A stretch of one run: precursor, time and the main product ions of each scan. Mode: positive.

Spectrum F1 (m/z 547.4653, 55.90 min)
```text
	149.0746 = 5
	163.0856 = 4
	211.1620 = 13
	245.1892 = 19
	262.2206 = 74
	263.2161 = 79
	264.1357 = 4
	280.2061 = 5
	281.2723 = 4
	284.2658 = 5
	285.2184 = 34
	305.1627 = 24
	319.2332 = 46
	417.2089 = 14
	473.5312 = 9
	517.5613 = 18
	528.5249 = 20
	529.5220 = 100
```

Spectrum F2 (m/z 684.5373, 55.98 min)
```text
	294.1734 = 5
	311.1738 = 5
	312.2008 = 9
	313.1801 = 4
	337.2437 = 40
	338.2218 = 75
	339.2500 = 40
	386.2534 = 9
	387.2723 = 6
	649.5354 = 14
	666.6210 = 4
	667.5572 = 100
```

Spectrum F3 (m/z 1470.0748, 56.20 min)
```text
	364.2446 = 9
	454.3030 = 8
	603.5319 = 13
	708.6013 = 11
	721.6169 = 5
	726.6141 = 11
	734.7942 = 67
	735.5951 = 100
	736.6682 = 57
	744.8157 = 26
	748.7253 = 6
	749.7956 = 25
	846.7792 = 10
	919.8615 = 13
	1423.8929 = 8
```

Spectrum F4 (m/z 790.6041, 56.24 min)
```text
	120.9653 = 5
	164.0071 = 8
	184.0719 = 100
	185.0754 = 37
	186.0762 = 39
	187.0799 = 9
	627.5284 = 4
	649.5123 = 15
```

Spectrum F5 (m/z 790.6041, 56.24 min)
```text
	184.0004 = 63
	185.0169 = 27
	186.0002 = 28
	187.0212 = 5
	605.5739 = 4
	649.5474 = 100
	667.5143 = 4
	731.5177 = 4
	747.4805 = 92
```

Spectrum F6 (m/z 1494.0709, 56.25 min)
```text
	707.6960 = 9
	709.8759 = 8
	710.7048 = 5
	734.5325 = 71
	735.5228 = 100
	736.5379 = 35
	746.7085 = 5
	748.7203 = 12
	749.6608 = 13
	750.6654 = 9
	760.5930 = 55
	761.6364 = 92
	762.6531 = 73
	774.5977 = 8
	775.6643 = 9
	776.6419 = 9
	786.3340 = 11
	787.5043 = 15
	788.7314 = 9
	789.7928 = 4
	790.7290 = 11
	945.7394 = 11
	1437.1345 = 16
```

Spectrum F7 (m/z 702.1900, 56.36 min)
```text
	207.0406 = 7
	237.0505 = 100
	238.0101 = 35
	239.0540 = 48
	311.1208 = 16
	312.0359 = 5
	313.0735 = 12
	357.0878 = 6
	387.1492 = 7
```

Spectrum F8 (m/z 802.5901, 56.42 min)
```text
	183.9976 = 79
	387.2571 = 13
	388.2475 = 19
	390.2874 = 13
	413.3219 = 6
	414.2722 = 10
	415.3152 = 9
	416.2773 = 40
	661.6248 = 9
	742.5967 = 14
	743.5940 = 13
	784.6011 = 100
```

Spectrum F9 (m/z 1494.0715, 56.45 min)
```text
	706.7651 = 18
	707.6622 = 40
	708.6256 = 10
	734.5306 = 86
	748.6882 = 16
	758.7670 = 5
	759.8597 = 13
	760.6812 = 100
	761.7800 = 7
	768.5935 = 10
	774.6553 = 16
	786.5300 = 12
	787.6486 = 25
	788.6881 = 25
	800.7729 = 8
	801.8654 = 6
	917.7495 = 6
	943.7175 = 8
	1435.1481 = 17
```

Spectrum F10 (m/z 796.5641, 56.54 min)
```text
	184.0056 = 24
	627.5466 = 12
	653.5690 = 8
	654.6292 = 13
	655.5343 = 100
	656.1877 = 5
```

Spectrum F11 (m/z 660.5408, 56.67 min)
```text
	337.2675 = 18
	338.2484 = 32
	339.2473 = 22
	362.2361 = 5
	625.4919 = 15
	642.7155 = 8
	643.5306 = 100
```

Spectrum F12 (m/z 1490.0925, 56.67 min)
```text
	550.2383 = 6
	603.6521 = 90
	604.6814 = 79
	605.6455 = 39
	678.6450 = 19
	703.5607 = 21
	704.7825 = 38
	705.6798 = 12
	718.7202 = 57
	719.6063 = 40
	720.7782 = 33
	721.4316 = 6
	732.7366 = 28
	733.7303 = 25
	734.7571 = 16
	744.6674 = 35
	745.6023 = 37
	746.7246 = 27
	758.5172 = 13
	760.6431 = 11
	770.7109 = 34
	771.6245 = 100
	772.8016 = 62
	784.6857 = 14
	785.9722 = 32
	786.7587 = 64
	787.6914 = 11
	810.4972 = 6
	812.7642 = 17
	826.7007 = 8
	878.7139 = 6
	903.7941 = 12
	953.9891 = 7
	969.7582 = 16
	970.8209 = 38
	1431.0492 = 8
```

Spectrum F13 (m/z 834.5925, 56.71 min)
```text
	184.0114 = 100
	266.9992 = 7
	281.0675 = 5
	340.9666 = 9
	355.0326 = 22
	371.0901 = 29
	429.0711 = 20
	445.1496 = 20
	447.0194 = 4
	651.6158 = 19
	775.5216 = 90
	816.6263 = 5
```

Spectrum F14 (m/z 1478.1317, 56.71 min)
```text
	718.5681 = 87
	719.5647 = 83
	732.5712 = 12
	733.6487 = 12
	760.5535 = 100
	761.5540 = 99
	774.5475 = 13
	775.6636 = 15
	943.5616 = 6
	944.6486 = 11
	1420.0614 = 11
```

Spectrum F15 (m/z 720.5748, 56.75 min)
```text
	184.0719 = 100
	185.0754 = 24
	186.0761 = 11
```

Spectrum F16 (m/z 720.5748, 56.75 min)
```text
	184.0124 = 100
	184.9865 = 31
	185.9872 = 13
	479.2920 = 5
	480.3325 = 6
```

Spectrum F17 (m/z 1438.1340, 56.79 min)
```text
	718.5585 = 62
	719.6027 = 100
	720.5997 = 54
	732.5646 = 8
	733.6757 = 17
	734.6210 = 9
	902.6746 = 8
	903.7452 = 7
	1379.1268 = 6
```

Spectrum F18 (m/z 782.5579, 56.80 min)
```text
	184.0387 = 75
	599.5212 = 9
	627.5314 = 100
	628.1805 = 6
	641.5341 = 39
	723.4977 = 45
	739.4559 = 6
```

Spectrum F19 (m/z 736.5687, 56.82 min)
```text
	184.0719 = 100
	185.0754 = 25
	186.0762 = 12
```

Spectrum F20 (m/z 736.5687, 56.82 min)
```text
	184.0272 = 100
	185.0119 = 29
	186.0532 = 12
```

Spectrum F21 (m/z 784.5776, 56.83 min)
```text
	183.9688 = 100
	184.9872 = 5
	629.5355 = 10
	643.5397 = 19
	724.4999 = 12
	725.4524 = 7
	766.6331 = 5
```

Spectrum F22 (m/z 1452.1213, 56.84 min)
```text
	718.5869 = 97
	719.5892 = 92
	732.6156 = 13
	733.6699 = 15
	734.5627 = 100
	735.5592 = 94
	748.6021 = 15
	749.6043 = 13
	901.5909 = 5
	902.7090 = 5
	917.7180 = 8
	918.7408 = 7
	1394.0599 = 10
```

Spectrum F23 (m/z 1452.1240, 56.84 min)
```text
	718.5577 = 96
	719.3730 = 7
	732.6096 = 15
	734.5165 = 100
	748.5535 = 16
	901.5845 = 5
	917.5907 = 8
	1393.0619 = 6
```

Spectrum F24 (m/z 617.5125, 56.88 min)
```text
	337.3046 = 4
	491.4072 = 5
	505.4259 = 8
	519.4661 = 9
	525.5071 = 18
	533.4738 = 7
	543.5065 = 16
	561.5253 = 5
	599.5145 = 100
	600.3030 = 5
```

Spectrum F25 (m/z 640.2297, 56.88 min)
```text
	237.0332 = 100
	311.0320 = 15
	355.0484 = 4
	371.0601 = 13
	385.0726 = 7
	459.1008 = 6
	533.1357 = 5
```

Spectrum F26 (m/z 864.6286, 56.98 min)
```text
	183.9827 = 100
	184.9911 = 26
	186.0542 = 11
	679.6238 = 8
```

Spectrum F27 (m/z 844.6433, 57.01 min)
```text
	184.0358 = 5
	659.6047 = 100
	703.6210 = 31
	785.6893 = 4
	786.6139 = 14
	826.6173 = 6
```

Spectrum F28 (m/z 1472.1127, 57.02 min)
```text
	662.5444 = 28
	677.6182 = 29
	678.6432 = 12
	706.6284 = 22
	718.5377 = 5
	722.7238 = 11
	723.7152 = 15
	728.6983 = 22
	734.4988 = 19
	735.8796 = 45
	736.6368 = 100
	737.5792 = 75
	748.4365 = 12
	754.3676 = 24
	756.0615 = 26
	766.6318 = 40
	780.9216 = 10
	794.7235 = 6
	796.6388 = 7
	844.1372 = 16
	1085.7845 = 9
	1126.1587 = 15
	1426.2416 = 24
```

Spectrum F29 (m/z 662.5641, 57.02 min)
```text
	157.1825 = 6
	184.0702 = 30
	202.0499 = 5
	257.2688 = 5
	287.1893 = 7
	303.8861 = 6
	313.2614 = 6
	325.1595 = 8
	330.1960 = 5
	337.2346 = 14
	339.2597 = 6
	340.1986 = 10
	341.3387 = 37
	351.3137 = 5
	361.2908 = 9
	369.4379 = 4
	381.2803 = 11
	388.2672 = 6
	389.4387 = 6
	414.2073 = 5
	457.1372 = 4
	517.4444 = 6
	521.4814 = 20
	538.4591 = 6
	584.5167 = 5
	599.6330 = 8
	606.4713 = 14
	617.6580 = 19
	620.4332 = 4
	626.6042 = 10
	627.7275 = 11
	644.6683 = 71
	645.6824 = 100
```

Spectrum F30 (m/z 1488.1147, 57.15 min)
```text
	718.6582 = 52
	719.7856 = 12
	732.7438 = 6
	744.6243 = 10
	768.8665 = 6
	769.5583 = 12
	770.5721 = 100
	784.7113 = 9
	901.6145 = 5
	953.6956 = 5
	1429.1785 = 13
```

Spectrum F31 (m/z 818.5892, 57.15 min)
```text
	183.9588 = 100
	550.3152 = 15
	633.5341 = 13
	677.6056 = 7
	758.4736 = 6
	759.5125 = 10
	760.5483 = 11
	800.6083 = 5
```

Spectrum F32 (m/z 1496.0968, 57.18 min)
```text
	628.6973 = 6
	644.6075 = 4
	719.7853 = 29
	720.6892 = 32
	734.7572 = 69
	735.6864 = 72
	736.6290 = 21
	744.6797 = 13
	748.6827 = 46
	749.7057 = 13
	750.8588 = 10
	751.6257 = 9
	752.6564 = 14
	760.6456 = 56
	761.5891 = 100
	762.7173 = 92
	774.3787 = 9
	775.6337 = 57
	776.6039 = 45
	777.6599 = 34
	778.7650 = 12
	789.6893 = 6
	790.3833 = 6
	791.6709 = 11
	793.0543 = 5
	917.4984 = 5
	931.6298 = 5
	944.5847 = 17
	961.5059 = 8
	970.7834 = 7
	1313.2861 = 6
	1406.9293 = 7
	1437.1445 = 27
	1478.1155 = 9
```

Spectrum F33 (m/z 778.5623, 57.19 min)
```text
	184.0591 = 7
	385.2873 = 17
	386.2618 = 30
	387.2629 = 19
	388.2601 = 4
	389.3107 = 37
	390.2724 = 100
	391.0688 = 6
	392.3046 = 54
	393.2814 = 80
	394.2836 = 44
	416.2530 = 6
	637.5618 = 21
	760.5601 = 49
```

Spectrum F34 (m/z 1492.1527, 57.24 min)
```text
	718.6036 = 88
	732.5978 = 13
	774.6163 = 100
	788.6392 = 16
	901.6467 = 4
	957.7068 = 8
	1433.1019 = 6
```

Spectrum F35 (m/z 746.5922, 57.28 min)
```text
	184.0164 = 100
	185.0329 = 26
	186.0204 = 12
	505.3728 = 6
	506.3452 = 5
	605.5903 = 7
```

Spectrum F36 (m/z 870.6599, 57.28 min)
```text
	190.1887 = 4
	288.0615 = 34
	685.5952 = 43
	729.5787 = 100
	811.6703 = 5
	812.6963 = 16
```

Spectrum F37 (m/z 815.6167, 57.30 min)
```text
	124.9990 = 4
	184.0720 = 100
	185.0755 = 30
	186.0762 = 20
```

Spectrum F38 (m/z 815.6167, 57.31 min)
```text
	183.9956 = 100
	185.0115 = 33
	185.9915 = 20
```

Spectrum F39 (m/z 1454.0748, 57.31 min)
```text
	718.6505 = 18
	719.6754 = 32
	720.6910 = 100
	721.5919 = 100
	733.8586 = 10
	734.6063 = 84
	735.5887 = 73
	736.5582 = 16
	737.5620 = 5
	748.6334 = 14
	749.6041 = 19
	904.7349 = 8
	917.8060 = 10
	918.7616 = 8
	1395.6740 = 12
	1396.4147 = 6
```

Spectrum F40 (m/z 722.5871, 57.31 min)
```text
	184.0720 = 100
	185.0756 = 25
	186.0762 = 12
```

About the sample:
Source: Mus musculus
Method: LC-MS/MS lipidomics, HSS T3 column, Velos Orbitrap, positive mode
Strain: C57BL/6J
Material: lung
Dataset: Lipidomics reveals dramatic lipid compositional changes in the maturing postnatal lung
